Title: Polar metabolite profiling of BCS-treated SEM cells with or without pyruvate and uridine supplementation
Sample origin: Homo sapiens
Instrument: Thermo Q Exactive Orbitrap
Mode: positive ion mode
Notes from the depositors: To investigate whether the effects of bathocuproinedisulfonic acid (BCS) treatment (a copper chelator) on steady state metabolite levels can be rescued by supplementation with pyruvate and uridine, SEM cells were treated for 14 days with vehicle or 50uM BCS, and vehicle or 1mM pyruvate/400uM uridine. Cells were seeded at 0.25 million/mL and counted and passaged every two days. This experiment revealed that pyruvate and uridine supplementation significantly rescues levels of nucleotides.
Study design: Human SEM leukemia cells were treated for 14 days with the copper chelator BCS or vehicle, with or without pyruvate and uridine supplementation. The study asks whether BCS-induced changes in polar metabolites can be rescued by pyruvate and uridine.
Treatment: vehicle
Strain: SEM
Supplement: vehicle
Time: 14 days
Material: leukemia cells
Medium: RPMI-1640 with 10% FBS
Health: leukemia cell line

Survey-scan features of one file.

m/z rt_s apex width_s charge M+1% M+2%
168.089 360 1.0e5 18 - - -
786.591 360 9.7e4 27 - - -
118.079 360 7.3e4 13 - - -
193.158 360 7.3e4 64 - - -
157.013 360 6.4e4 10 - - -
515.411 360 5.0e4 35 - - -
285.205 360 4.9e4 7 - - -
253.154 360 4.7e4 16 - - -
195.137 360 4.4e4 16 - - -
247.166 361 2.9e5 135 1 18 -
280.135 361 2.2e5 157 - - -
410.071 361 2.1e5 15 - - -
132.096 361 1.8e5 21 - - -
215.066 361 8.1e4 40 - - -
256.175 361 7.8e4 154 - - -
123.040 361 7.2e4 37 - - -
112.039 361 7.0e4 24 - - -
132.061 361 6.9e4 15 - - -
346.147 361 6.4e4 24 - - -
115.075 361 6.1e4 43 - - -
132.108 361 6.0e4 13 - - -
147.091 361 6.0e4 29 - - -
203.062 361 5.8e4 21 - - -
293.173 361 5.5e4 63 - - -
128.034 361 5.3e4 12 - - -
294.115 361 5.2e4 13 - - -
352.102 361 5.2e4 16 - - -
388.251 361 4.4e4 25 - - -
202.107 361 4.2e4 10 - - -
244.190 363 3.6e5 67 - - -
139.112 363 2.5e5 13 - - -
363.170 363 1.3e5 16 - - -
133.099 363 1.2e5 22 - - -
173.128 363 9.8e4 18 - - -
156.029 363 9.8e4 22 - - -
150.127 363 9.5e4 25 - - -
80.049 363 9.5e4 40 - - -
227.183 363 8.5e4 52 - - -
394.168 363 7.6e4 12 - - -
377.164 363 6.8e4 61 - - -
196.126 363 6.7e4 58 - - -
631.046 363 6.6e4 44 - - -
137.112 363 5.7e4 16 - - -
328.009 363 5.1e4 6 - - -
177.112 363 4.6e4 53 - - -
326.252 363 4.5e4 31 - - -
308.068 363 4.4e4 25 - - -
145.061 363 4.2e4 13 - - -
162.076 364 4.1e5 19 - - -
231.097 364 4.0e5 22 1 10 -
176.139 364 3.9e5 18 - - -
146.980 364 2.9e5 94 - - -
139.124 364 2.7e5 15 - - -
356.153 364 1.7e5 13 - - -
172.116 364 1.6e5 76 - - -
415.026 364 1.6e5 18 - - -
131.081 364 1.5e5 37 - - -
140.125 364 1.3e5 19 - - -
261.155 364 1.3e5 16 - - -
352.319 364 1.1e5 47 - - -
198.148 364 1.1e5 49 - - -
310.109 364 1.0e5 31 - - -
290.268 364 9.5e4 67 - - -
345.171 364 8.0e4 16 - - -
180.145 364 8.0e4 19 - - -
115.050 364 7.3e4 35 - - -
219.056 364 7.2e4 40 - - -
403.302 364 7.2e4 36 - - -
505.110 364 6.8e4 9 - - -
188.128 364 6.8e4 147 - - -
794.539 364 5.9e4 13 - - -
103.955 364 5.8e4 62 - - -
137.096 364 5.3e4 28 - - -
96.044 364 5.3e4 132 - - -
240.152 364 5.1e4 7 - - -
354.334 364 5.1e4 64 - - -
159.112 364 5.0e4 73 - - -
128.107 364 4.7e4 41 - - -
482.402 364 4.7e4 18 - - -
210.060 366 3.0e5 27 - - -
74.086 366 1.2e5 15 - - -
294.081 366 1.2e5 27 - - -
433.037 366 1.1e5 22 - - -
268.172 366 9.9e4 16 - - -
517.419 366 9.3e4 16 - - -
377.248 366 9.1e4 18 - - -
279.092 366 7.8e4 19 - - -
297.133 366 7.2e4 53 - - -
400.252 366 6.8e4 37 - - -
537.165 366 6.6e4 47 - - -
366.064 366 5.8e4 19 - - -
247.087 366 5.7e4 28 - - -
392.061 366 5.1e4 12 - - -
179.063 366 4.6e4 22 - - -
91.107 367 3.1e5 15 - - -
320.076 367 2.8e5 24 - - -
139.113 367 2.3e5 13 - - -
630.043 367 2.3e5 55 - - -
836.904 367 2.2e5 40 - - -
138.122 367 1.6e5 16 - - -
